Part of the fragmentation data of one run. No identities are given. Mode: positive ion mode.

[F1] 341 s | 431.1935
   Ion m/z   Height %
=====================
  140.0640         15
  149.0569         14
  150.0902         15
  168.1037         14
  179.0845         14
  183.1698         13
  214.9323         12
  223.1493         12
  238.1122         15
  300.1716         14
  342.1992         16
  357.1945         13
  373.2017         14
  431.1951        100

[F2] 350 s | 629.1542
   Ion m/z   Height %
=====================
  131.0494          5
  132.0578          4
  134.8549          4
  306.9839          4
  356.3152          4
  419.2455          5
  431.1192          6
  435.1124          5
  450.4259          4
  453.1237        100
  454.1284         40
  455.1282          8
  612.1293          6
  629.1515         21

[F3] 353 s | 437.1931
   Ion m/z   Height %
=====================
  122.0703         12
  129.0688         12
  188.1562         11
  243.0206         13
  244.1344         12
  281.0540         10
  303.1202         10
  310.2881         12
  337.1065         11
  346.0341         11
  351.1933          9
  373.8625          9
  380.1726         12
  437.1920        100

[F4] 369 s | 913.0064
   Ion m/z   Height %
=====================
  243.1324         67
  261.1427         46
  437.1918        100
  438.1915         43
  487.3175         18
  495.1461         48
  496.1530         21
  496.3319         15
  497.1470         36
  498.1474         22
  499.1556         25
  501.1714         17
  630.5864         15
  687.3758         15

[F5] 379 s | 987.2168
   Ion m/z   Height %
=====================
  135.0026          9
  147.0827         12
  212.0985         16
  257.1242         11
  341.1446         10
  358.1702        100
  359.1762         30
  437.1937         18
  438.2155          8
  471.2520         21
  503.2296         10
  657.0007         11
  696.4697          8
  922.9962         13

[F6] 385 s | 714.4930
   Ion m/z   Height %
=====================
  184.0678          7
  252.2663          7
  282.2787        100
  283.2826         19
  284.2843          5
  300.2909         17
  301.2966          5
  437.1887          6

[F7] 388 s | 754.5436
   Ion m/z   Height %
=====================
  101.0728         20
  135.1160         17
  147.1151         19
  184.0739         31
  337.1033         35
  338.1105         16
  338.2927         15
  339.1145         22
  361.2704         16
  382.2704         34
  437.1909        100
  438.1961         14
  439.1965         13
  754.5437         61

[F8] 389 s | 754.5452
   Ion m/z   Height %
=====================
  172.0702          6
  203.1760          7
  337.0996         16
  338.1046          6
  338.3006         21
  338.3332         10
  339.3113          7
  361.2699         14
  371.2191          6
  437.1911        100
  438.1938         29
  441.2228          6
  613.5695          9
  754.5510         19

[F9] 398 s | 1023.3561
   Ion m/z   Height %
=====================
  306.8169          8
  376.9631          7
  388.9014          7
  426.2719          7
  437.1952          8
  523.1725        100
  524.1729         37
  525.1705         12
  541.1866         20
  553.2408          7
  616.0657          7
  782.5869          7
 1001.4741          7
 1020.5883          8

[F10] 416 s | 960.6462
   Ion m/z   Height %
=====================
  184.0767         15
  339.2855         15
  480.3391         12
  482.3542         44
  483.3697         10
  485.4019          9
  504.3428         16
  505.3488         10
  522.3574        100
  523.3562         19
  524.3610         20
  524.3990         13
  544.3366         10
  545.3414          9

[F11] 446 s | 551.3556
   Ion m/z   Height %
=====================
   59.0046         18
   85.1088         15
  124.9974         14
  162.1672         14
  184.0757        100
  188.0746         13
  227.0414         13
  301.1356         14
  368.3218         13
  409.1483         13
  489.2873         12
  490.2798         14
  526.2446         13
  551.3555         96

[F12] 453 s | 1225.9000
   Ion m/z   Height %
=====================
  157.9667          5
  184.0731         30
  458.5580          5
  488.3022          7
  755.5405          8
  756.5425         11
  756.6044          6
  760.5804        100
  760.6855          6
  761.5836         71
  762.5858         18
  782.5534         10
  784.5687          5
  808.5667          6

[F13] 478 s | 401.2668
   Ion m/z   Height %
=====================
  132.1037         13
  138.1250         14
  149.0375         15
  157.1038         14
  167.0409         13
  184.0738         13
  210.1159         12
  227.1792         18
  331.2271         15
  339.2160         13
  380.1157         12
  399.2289         13
  399.3002         39
  401.2629        100

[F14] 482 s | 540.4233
   Ion m/z   Height %
=====================
   95.0962         14
   99.0128         14
  169.0845         41
  175.1028         13
  181.0769         12
  207.1408         14
  219.0755         12
  270.2786        100
  271.0595         13
  271.2838         35
  282.2762         13
  294.1661         12
  337.2010         13
  356.2288         13

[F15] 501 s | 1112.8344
   Ion m/z   Height %
=====================
  599.4913          6
  706.5740          8
  723.4932         10
  724.4827         10
  780.5583          7
  782.5660        100
  782.6875          7
  783.5674         75
  784.5718         22
  784.7739          6
  785.5783          8
  793.5931          6
  808.5892         10
  809.6162          6

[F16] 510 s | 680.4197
   Ion m/z   Height %
=====================
   85.1068         18
  184.0748         31
  287.2327         16
  291.2322         24
  325.2092         18
  326.2166         21
  350.2361         18
  353.2657         19
  401.2007         21
  415.1486         15
  441.2838         19
  656.3896         14
  678.6027         14
  680.4181        100

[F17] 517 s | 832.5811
   Ion m/z   Height %
=====================
   79.0617         12
  119.0862         14
  135.1181         13
  146.9830         34
  147.9882         12
  184.0739        100
  265.2359         15
  341.3018         13
  387.2693         13
  577.5206         13
  649.5124         18
  773.5234         31
  774.5110         22
  832.5740         54

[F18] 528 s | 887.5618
   Ion m/z   Height %
=====================
   99.1257         22
  165.1730         24
  184.0733         77
  273.1879         22
  306.9770         28
  316.0324         21
  341.3023         26
  361.2744         22
  580.4052         20
  627.5303        100
  628.5385         48
  628.5967         23
  697.5040         29
  782.5610         21

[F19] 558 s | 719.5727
   Ion m/z   Height %
=====================
  104.1071          5
  119.0842          6
  184.0734        100
  185.0821         11
  297.1346          5
  339.2868          5
  361.2689         11
  379.2983          6
  417.2338          6
  418.2536          6
  482.3148          7
  575.5059         10
  577.5148         10
  579.5298          5

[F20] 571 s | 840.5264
   Ion m/z   Height %
=====================
   86.0961         13
  145.0982         12
  146.9824         24
  184.0726        100
  654.5443         18
  723.4872         32
  724.4854         16
  777.5383         17
  782.5659         48
  783.5484         19
  784.5403         15
  786.6031         16
  808.5980         13
  836.6035         19

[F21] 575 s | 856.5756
   Ion m/z   Height %
=====================
  184.0209         14
  184.0732        100
  191.0414         11
  266.0107         11
  318.2064         11
  607.3344         10
  675.5257         12
  675.6182         12
  676.5409         12
  792.5839         13
  796.6082         12
  817.3578         11
  854.7118         23
  856.5718         21

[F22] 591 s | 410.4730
   Ion m/z   Height %
=====================
  104.0544         11
  109.1014         10
  118.0842         10
  137.0571         13
  147.1289          9
  183.0945         10
  184.0695         10
  238.1705          8
  242.2945         14
  265.2722          9
  271.0928         10
  341.2401          7
  408.3124          8
  410.4718        100

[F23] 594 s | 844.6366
   Ion m/z   Height %
=====================
   95.0867          9
  146.9788         10
  148.0223          7
  184.0728        100
  221.1463          9
  659.5386          7
  660.5378          9
  725.5095          8
  782.5663          8
  783.5507         14
  785.5584         12
  786.6001         21
  787.6022         15
  788.5594          7

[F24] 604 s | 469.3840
   Ion m/z   Height %
=====================
   83.0853         12
  106.0655         10
  140.1157         15
  151.1098         14
  162.1924         10
  163.0975         11
  175.0400         12
  264.2693         14
  269.2172         12
  357.1643         15
  399.2209         12
  467.2415         11
  467.5165         12
  469.3893        100

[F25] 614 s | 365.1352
   Ion m/z   Height %
=====================
   90.9755         76
  118.0346         57
  135.0053         71
  148.0805         41
  151.1100         68
  163.0799        100
  183.1861         74
  184.8986         78
  198.1067         46
  232.1501         50
  242.1509         76
  310.3025         54
  330.8006         52
  363.2579         54

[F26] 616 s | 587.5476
   Ion m/z   Height %
=====================
   87.0450          8
  179.0679          7
  184.0715          6
  211.0585          8
  261.0146          6
  285.1204          7
  316.3216          7
  337.6679          6
  380.9870          7
  401.1443          7
  473.1454          7
  515.0165          6
  585.5406          6
  587.5439        100

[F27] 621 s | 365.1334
   Ion m/z   Height %
=====================
  109.0753         76
  137.0684         62
  149.1318        100
  156.0935         68
  161.0195         69
  182.1431         72
  184.8845         62
  228.1235         76
  251.0430         60
  277.1811         79
  284.2989         57
  309.1715         62
  310.7815         79
  339.1457         76

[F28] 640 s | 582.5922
   Ion m/z   Height %
=====================
  101.0591         12
  132.9897         12
  134.0141         13
  209.2269         14
  254.2485         21
  254.2834         19
  281.2924         28
  282.2798        100
  282.3086         16
  283.2844         16
  284.3236         14
  295.9201         11
  299.3064         25
  311.2771         12

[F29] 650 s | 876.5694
   Ion m/z   Height %
=====================
  168.1136         12
  184.0732         19
  281.9874         15
  603.5388         18
  625.5242         12
  741.5272         13
  749.4902         20
  805.5435         25
  808.5789        100
  809.5903         35
  810.5834         17
  818.6385         12
  834.5981         13
  874.6338         14

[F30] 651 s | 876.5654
   Ion m/z   Height %
=====================
   86.0963         10
  184.0727         14
  226.9510         12
  418.7977         11
  682.6988         12
  697.4770         16
  746.4951         11
  747.4669         10
  749.5025         16
  750.5118         18
  808.5740        100
  809.5784         38
  811.5895         11
  819.5981         12

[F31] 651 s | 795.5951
   Ion m/z   Height %
=====================
   86.0981          8
  120.9591          7
  133.8456          8
  146.9807         12
  184.0722        100
  185.0755         18
  198.1033          8
  198.8707          7
  653.5454          7
  723.4870          7
  729.5286          8
  733.5025         10
  782.5721         12
  792.5821          8

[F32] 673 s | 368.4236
   Ion m/z   Height %
=====================
  148.0151          9
  158.9682          8
  165.9201          8
  172.0860         10
  189.1257         10
  205.1291         10
  213.1175          8
  214.0997         11
  230.1402          8
  233.0747          7
  308.2676          7
  324.3262         13
  326.3358         10
  368.4241        100

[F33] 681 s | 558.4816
   Ion m/z   Height %
=====================
   80.9480         20
   90.9738         20
  111.1171         20
  158.9613         20
  207.1002         20
  211.1102         21
  216.9178         18
  226.9489         20
  268.3035         19
  342.0542         20
  355.7515         21
  412.3372         18
  499.0940         20
  558.4792        100

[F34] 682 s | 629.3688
   Ion m/z   Height %
=====================
  124.0879         11
  133.0920         10
  136.8773         12
  163.0031          9
  173.9914         11
  255.7865         13
  269.8165         10
  273.1676         10
  284.2614          9
  299.3167         10
  489.2396         11
  558.4833         35
  559.4861         13
  629.3688        100

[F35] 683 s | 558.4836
   Ion m/z   Height %
=====================
  132.9867         12
  137.1219         17
  152.9649         15
  177.0705         15
  177.1129         12
  206.9003         13
  211.0384         12
  217.9293         18
  218.9164         18
  287.9875         14
  321.9041         16
  361.2285         12
  515.3371         12
  558.4866        100

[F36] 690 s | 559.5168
   Ion m/z   Height %
=====================
   82.9441         15
  120.9901         15
  134.0208         12
  164.9996         18
  176.9945         14
  190.0181         16
  216.9195         19
  228.1152         14
  239.9780         14
  240.9830         16
  242.8551         18
  429.1300         16
  515.3481         13
  559.5178        100

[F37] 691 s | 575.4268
   Ion m/z   Height %
=====================
  135.0074         10
  147.0178          9
  175.0399         10
  181.0477          9
  186.9012          9
  211.0475          9
  240.0700          9
  305.9159          9
  312.3293          9
  335.1748         11
  351.1798          9
  463.3008         22
  520.5546          9
  575.4232        100

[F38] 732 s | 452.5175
   Ion m/z   Height %
=====================
  104.0078         13
  135.0042         21
  173.0758         12
  197.0922         14
  200.2388         12
  205.1320         14
  213.1380         12
  214.2539         11
  223.0959         14
  228.2682         11
  235.9668         11
  277.1537         10
  297.1245         11
  452.5161        100

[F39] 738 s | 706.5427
   Ion m/z   Height %
=====================
   87.1030         11
  104.1114         11
  175.0377         12
  184.0735        100
  185.1069         12
  196.8637         11
  213.1092         12
  226.9505         12
  295.0930         12
  315.0023         13
  339.2898         11
  563.5345         21
  703.5042         12
  704.7596         13

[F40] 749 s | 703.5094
   Ion m/z   Height %
=====================
   90.9751          8
  150.0678          8
  184.0737        100
  185.0682          9
  216.9256          9
  218.9370          8
  226.9497         18
  337.2804         12
  364.2530         11
  386.9899          8
  412.3177          8
  591.3557          8
  591.3942          8
  703.5117         33

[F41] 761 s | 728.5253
   Ion m/z   Height %
=====================
  146.9815          5
  216.9263          5
  337.2694          7
  523.4630          5
  545.4534          7
  669.4398          8
  670.4460          5
  685.4341        100
  686.4384         47
  687.4399         15
  688.4371          5
  704.4349          5

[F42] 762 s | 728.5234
   Ion m/z   Height %
=====================
  146.9786         13
  184.0742         10
  204.0398          5
  337.2741          8
  339.2901          5
  523.4713         10
  552.3321          7
  669.4495          9
  670.4321          6
  685.4338        100
  685.5721          6
  686.4360         64
  687.4377         25
  728.5185          6

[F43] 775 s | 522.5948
   Ion m/z   Height %
=====================
   80.9466         15
   90.9761         12
  127.0913         13
  158.9681         14
  168.0187         13
  176.0567         15
  216.9229         21
  239.0948         15
  245.1419         16
  264.2725         16
  270.2751         13
  282.8634         15
  427.9033         12
  522.5927        100

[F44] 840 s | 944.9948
   Ion m/z   Height %
=====================
   80.9465         37
  211.0935         29
  393.2727         29
  537.0516         31
  537.5768         36
  610.9543         26
  655.8345         34
  669.8423         28
  741.8904         31
  753.8286         24
  770.5287         37
  770.6667         27
  786.6925         29
  944.9871        100

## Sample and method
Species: Homo sapiens
Mass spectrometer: maXis
Preparation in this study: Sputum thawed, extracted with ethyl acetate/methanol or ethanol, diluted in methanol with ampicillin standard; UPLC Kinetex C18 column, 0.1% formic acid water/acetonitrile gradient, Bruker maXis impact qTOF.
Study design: Cross-sectional and some longitudinal sputum samples from adult patients were profiled by untargeted LC-MS/MS to relate sputum metabolome to disease severity and microbiome. Samples were extracted with ethyl acetate/methanol and with ethanol.
Method: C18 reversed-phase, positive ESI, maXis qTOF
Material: sputum
Data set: Cross Sectional CF Sputum Samples
Keywords: cystic fibrosis, sputum
